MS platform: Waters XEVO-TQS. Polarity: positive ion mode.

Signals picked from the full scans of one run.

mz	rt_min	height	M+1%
129.046	5.00	3.9e6	-
59.345	5.00	3.9e6	-
125.782	5.00	3.5e6	-
387.627	5.01	5.8e6	-
125.846	5.01	5.1e6	-
142.871	5.01	4.9e6	-
142.807	5.01	4.7e6	-
98.132	5.01	4.7e6	-
149.720	5.01	4.6e6	-
125.718	5.01	4.3e6	-
142.103	5.01	4.1e6	-
158.233	5.01	3.9e6	-
190.811	5.01	3.8e6	-
125.910	5.01	3.8e6	-
84.691	5.01	3.7e6	-
55.824	5.01	3.6e6	-
129.174	5.01	3.3e6	-
147.864	5.01	3.0e6	-
387.883	5.03	6.3e6	-
193.820	5.03	4.6e6	-
141.527	5.03	4.6e6	-
124.886	5.03	3.7e6	-
388.331	5.05	6.8e6	-
388.203	5.05	6.3e6	-
123.926	5.05	4.9e6	-
56.016	5.05	4.8e6	-
124.758	5.05	4.2e6	-
84.883	5.05	4.0e6	-
143.896	5.05	3.7e6	-
128.726	5.05	3.6e6	-
166.681	5.05	3.4e6	-
388.011	5.06	6.5e6	-
96.276	5.06	5.1e6	-
142.743	5.06	4.1e6	-
124.950	5.06	4.0e6	-
122.390	5.06	4.0e6	-
56.208	5.06	3.9e6	-
85.075	5.06	3.7e6	-
388.459	5.06	3.4e6	-
279.138	5.06	3.0e6	-
388.267	5.08	7.3e6	-
150.104	5.08	5.1e6	-
126.038	5.08	4.1e6	-
182.875	5.08	3.7e6	-
177.754	5.08	3.3e6	-
387.947	5.10	8.3e6	-
129.878	5.10	5.1e6	-
159.065	5.10	4.6e6	-
125.014	5.10	4.3e6	-
123.542	5.10	4.3e6	-
142.615	5.10	4.2e6	-
301.028	5.10	3.8e6	-
113.045	5.10	3.3e6	-
190.939	5.10	3.2e6	-
128.662	5.10	3.1e6	-
388.075	5.11	6.0e6	-
142.679	5.11	5.8e6	-
130.134	5.11	5.2e6	-
145.176	5.11	4.5e6	-
142.999	5.11	4.2e6	-
124.822	5.11	3.9e6	-
117.397	5.11	3.9e6	-
117.717	5.11	3.6e6	-
166.745	5.11	3.5e6	-
124.694	5.11	3.5e6	-
125.206	5.11	3.0e6	-
115.925	5.11	2.8e6	-
161.625	5.13	5.9e6	-
387.563	5.13	4.8e6	-
166.105	5.13	4.7e6	-
84.755	5.13	4.6e6	-
97.172	5.13	4.4e6	-
149.848	5.13	4.3e6	-
387.755	5.15	5.6e6	-
199.836	5.16	5.9e6	-
121.302	5.16	4.8e6	-
123.734	5.16	4.7e6	-
279.010	5.16	4.0e6	-
176.858	5.16	3.6e6	-
140.759	5.16	3.5e6	-
181.339	5.18	6.0e6	-
128.854	5.18	4.2e6	-
118.037	5.18	4.0e6	-
85.139	5.18	4.0e6	-
85.203	5.18	3.8e6	-
97.556	5.18	3.6e6	-
160.665	5.18	3.2e6	-
55.952	5.18	3.1e6	-
140.375	5.20	4.9e6	-
194.204	5.20	4.6e6	-
143.063	5.20	4.4e6	-
282.979	5.20	4.0e6	-
97.236	5.20	3.4e6	-
198.620	5.20	2.8e6	-
278.626	5.21	5.0e6	-
190.875	5.21	4.3e6	-
142.167	5.21	4.3e6	-
143.639	5.21	3.8e6	-
199.068	5.21	3.7e6	-
198.556	5.21	3.4e6	-
278.562	5.21	3.3e6	-
200.156	5.21	3.2e6	-
148.056	5.21	3.1e6	-
98.708	5.23	5.9e6	-
125.078	5.23	4.5e6	-
118.101	5.23	4.4e6	-
194.140	5.23	4.4e6	-
96.852	5.23	4.3e6	-
165.657	5.23	4.2e6	-
56.208	5.23	3.4e6	-
84.691	5.23	3.3e6	-
111.061	5.25	1.2e7	-
55.888	5.25	4.5e6	-
157.401	5.25	4.2e6	-
193.628	5.25	3.9e6	-
99.156	5.25	3.8e6	-
279.266	5.25	3.3e6	-
432.431	5.26	6.6e6	-
199.132	5.26	4.7e6	-
163.289	5.26	4.4e6	-
129.686	5.26	4.2e6	-
111.957	5.26	3.7e6	-
124.630	5.26	3.6e6	-
165.529	5.26	3.4e6	-
143.768	5.26	3.3e6	-
85.267	5.26	2.9e6	-
431.663	5.28	7.0e6	-
279.074	5.28	4.5e6	-
125.782	5.28	3.8e6	-
145.240	5.28	3.8e6	-
97.812	5.28	3.8e6	-
124.950	5.28	3.5e6	-
432.047	5.30	1.0e7	-
431.599	5.30	7.3e6	-
144.664	5.30	4.5e6	-
115.861	5.30	4.3e6	-
149.656	5.30	4.2e6	-
56.080	5.30	4.2e6	-
432.559	5.30	4.1e6	-
123.606	5.30	4.1e6	-
125.910	5.30	3.6e6	-
128.726	5.30	3.6e6	-
129.046	5.30	3.5e6	-
111.765	5.30	2.9e6	-
432.111	5.31	1.2e7	-
432.367	5.31	7.0e6	-
158.681	5.31	6.2e6	-
164.313	5.31	5.2e6	-
200.028	5.31	3.9e6	-
432.495	5.31	3.8e6	-
165.593	5.31	3.8e6	-
149.592	5.31	3.8e6	-
172.890	5.31	3.8e6	-
123.542	5.31	3.2e6	-
166.553	5.31	3.1e6	-
431.727	5.33	8.4e6	-
193.691	5.33	4.6e6	-
300.836	5.33	4.2e6	-
283.043	5.33	3.9e6	-
162.265	5.33	3.6e6	-
140.695	5.33	3.2e6	-
143.896	5.33	3.2e6	-
431.983	5.35	9.7e6	-
432.175	5.35	9.6e6	-
432.239	5.35	9.4e6	-
431.855	5.35	8.6e6	-
432.303	5.35	8.1e6	-
150.232	5.35	4.4e6	-
159.129	5.35	4.0e6	-
142.487	5.35	3.9e6	-
73.490	5.35	3.8e6	-
431.791	5.36	9.7e6	-
162.201	5.36	5.7e6	-
150.168	5.36	4.8e6	-
56.016	5.36	4.3e6	-
97.620	5.36	3.6e6	-
142.743	5.36	3.4e6	-
112.213	5.36	3.4e6	-
431.919	5.38	1.0e7	-
149.720	5.38	4.2e6	-
158.617	5.38	4.2e6	-
98.772	5.38	3.4e6	-
170.970	5.38	3.3e6	-
278.754	5.40	4.7e6	-
199.772	5.40	4.4e6	-
144.024	5.40	4.2e6	-
165.721	5.40	4.1e6	-
73.938	5.40	3.9e6	-
74.002	5.40	3.7e6	-
173.210	5.40	3.6e6	-
55.760	5.40	3.3e6	-
160.921	5.40	3.2e6	-
123.862	5.41	5.6e6	-
157.529	5.41	5.3e6	-
121.302	5.41	4.5e6	-
126.102	5.41	4.3e6	-
149.208	5.41	3.9e6	-
128.918	5.41	3.9e6	-
199.516	5.41	3.7e6	-
117.717	5.41	3.3e6	-
117.973	5.43	4.4e6	-
123.670	5.43	4.3e6	-
148.440	5.43	4.0e6	-
56.144	5.43	3.8e6	-
84.819	5.43	3.8e6	-
157.401	5.43	3.7e6	-
300.580	5.43	2.7e6	-
98.132	5.45	5.3e6	-
172.954	5.45	4.3e6	-
173.018	5.45	3.9e6	-
167.193	5.45	3.8e6	-
176.794	5.45	3.7e6	-
143.832	5.45	3.4e6	-
176.986	5.45	2.9e6	-
170.778	5.45	2.8e6	-
129.942	5.46	5.6e6	-
112.021	5.46	5.1e6	-
193.307	5.46	3.8e6	-
128.790	5.46	3.0e6	-
123.478	5.46	2.9e6	-
164.505	5.48	1.2e7	-
149.976	5.48	5.5e6	-
159.001	5.48	4.6e6	-
111.893	5.48	4.3e6	-
166.809	5.48	4.0e6	-
199.452	5.48	3.7e6	-
180.314	5.48	3.5e6	-
166.617	5.50	4.6e6	-
149.528	5.50	4.5e6	-
159.065	5.50	4.3e6	-
278.690	5.50	4.0e6	-
165.913	5.51	5.0e6	-
199.644	5.51	4.0e6	-
55.952	5.51	3.7e6	-
166.553	5.51	3.3e6	-
85.139	5.51	3.1e6	-
140.631	5.51	3.0e6	-
97.812	5.53	4.3e6	-
124.246	5.53	3.4e6	-
476.274	5.55	1.1e7	-
477.234	5.55	4.6e6	-
142.167	5.55	3.5e6	-
195.228	5.55	3.2e6	-
182.811	5.55	3.0e6	-
475.698	5.56	1.2e7	-
476.402	5.56	7.8e6	-
130.262	5.56	5.8e6	-
173.274	5.56	4.6e6	-
98.580	5.56	3.4e6	-
84.755	5.56	3.3e6	-
73.938	5.56	3.3e6	-
278.562	5.56	3.2e6	-
55.696	5.56	3.2e6	-
477.106	5.56	3.1e6	-
476.210	5.58	1.2e7	-
476.082	5.58	1.2e7	-
475.570	5.58	8.3e6	-
476.466	5.58	8.0e6	-
476.530	5.58	6.3e6	-
129.750	5.58	5.1e6	-
55.888	5.58	5.1e6	-
144.472	5.58	4.5e6	-
476.914	5.58	4.5e6	-
283.107	5.58	4.2e6	-
476.594	5.58	4.1e6	-
198.876	5.58	3.7e6	-
475.826	5.60	1.3e7	-
475.954	5.60	1.3e7	-
475.762	5.60	1.1e7	-
475.634	5.60	1.1e7	-
476.338	5.60	8.8e6	-
165.785	5.60	5.2e6	-
476.722	5.60	4.9e6	-
476.658	5.60	4.9e6	-
161.433	5.60	4.4e6	-
158.809	5.60	4.3e6	-
198.940	5.60	3.9e6	-
476.786	5.60	3.9e6	-
125.142	5.60	3.7e6	-
99.092	5.60	3.4e6	-
96.596	5.60	3.2e6	-
172.890	5.60	2.9e6	-
475.890	5.61	1.2e7	-
475.506	5.61	4.9e6	-
166.169	5.61	4.8e6	-
59.345	5.61	4.4e6	-
278.498	5.61	3.9e6	-
84.819	5.61	3.9e6	-
141.719	5.61	3.7e6	-
73.810	5.61	3.3e6	-
111.381	5.61	3.1e6	-
160.601	5.61	2.9e6	-
74.130	5.61	2.8e6	-
129.814	5.63	5.5e6	-
173.082	5.63	4.6e6	-
198.812	5.63	4.3e6	-
166.105	5.63	3.9e6	-
142.679	5.63	3.9e6	-
118.165	5.63	3.5e6	-
56.144	5.63	3.4e6	-
124.950	5.63	3.3e6	-
141.975	5.63	2.9e6	-
121.366	5.63	2.9e6	-
121.302	5.65	6.2e6	-
162.265	5.65	4.1e6	-
115.733	5.65	3.6e6	-
55.632	5.65	3.4e6	-
141.079	5.65	3.1e6	-
84.691	5.66	4.2e6	-
193.755	5.66	3.9e6	-
124.182	5.66	3.8e6	-
157.337	5.66	3.7e6	-
143.768	5.66	3.6e6	-
96.724	5.66	3.3e6	-
161.113	5.66	2.9e6	-
143.576	5.66	2.9e6	-
198.748	5.68	4.6e6	-
158.489	5.68	4.4e6	-
300.772	5.68	4.1e6	-
97.940	5.68	4.0e6	-
142.103	5.68	3.8e6	-
177.050	5.68	3.6e6	-
172.762	5.68	3.4e6	-
161.497	5.70	4.8e6	-
167.129	5.70	3.9e6	-
165.593	5.70	3.0e6	-
140.759	5.70	2.9e6	-
158.233	5.71	4.5e6	-
148.440	5.71	4.4e6	-
158.553	5.71	4.2e6	-
73.682	5.71	3.8e6	-
125.910	5.71	3.6e6	-
282.915	5.71	3.3e6	-
166.489	5.71	3.1e6	-
149.848	5.73	6.2e6	-
161.561	5.73	5.1e6	-
97.044	5.73	5.0e6	-
112.021	5.73	3.7e6	-
147.864	5.73	3.4e6	-
559.673	5.73	3.4e6	-
559.929	5.75	5.6e6	-
559.801	5.75	4.0e6	-
278.562	5.75	3.8e6	-
141.591	5.75	3.4e6	-
172.954	5.75	3.4e6	-
167.065	5.75	3.3e6	-
117.845	5.75	3.0e6	-
198.620	5.75	2.7e6	-
560.057	5.76	6.4e6	-
560.121	5.76	5.1e6	-
559.737	5.76	4.5e6	-
560.185	5.76	4.0e6	-
559.865	5.76	3.8e6	-
166.553	5.76	3.8e6	-
148.376	5.76	3.6e6	-
98.772	5.76	3.5e6	-
128.342	5.76	3.4e6	-
125.782	5.76	2.9e6	-
173.210	5.76	2.8e6	-
519.670	5.78	1.1e7	-
119.318	5.78	7.1e6	-
283.043	5.78	5.3e6	-
559.993	5.78	5.0e6	-
96.660	5.78	4.5e6	-
98.900	5.78	4.4e6	-
560.249	5.78	3.8e6	-
118.037	5.78	3.6e6	-
178.906	5.78	3.6e6	-
218.974	5.78	3.4e6	-
115.669	5.78	3.3e6	-
165.529	5.78	3.1e6	-
115.989	5.78	3.0e6	-
55.760	5.78	2.8e6	-
520.502	5.80	9.5e6	-
519.542	5.80	8.8e6	-
521.078	5.80	5.5e6	-
521.014	5.80	5.1e6	-
520.950	5.80	4.9e6	-
143.063	5.80	4.7e6	-
55.952	5.80	4.2e6	-
166.681	5.80	4.2e6	-
445.808	5.80	3.9e6	-
193.307	5.80	3.6e6	-
279.202	5.80	3.5e6	-
128.982	5.80	3.4e6	-
166.617	5.80	3.4e6	-
141.527	5.80	3.3e6	-
142.615	5.80	3.1e6	-
300.644	5.80	2.8e6	-
519.606	5.81	1.2e7	-
520.310	5.81	1.2e7	-
520.374	5.81	1.1e7	-
520.438	5.81	9.5e6	-
520.566	5.81	6.7e6	-
520.630	5.81	6.4e6	-
520.694	5.81	5.6e6	-
445.744	5.81	5.4e6	-
520.822	5.81	5.0e6	-
130.070	5.81	4.9e6	-
521.206	5.81	4.4e6	-
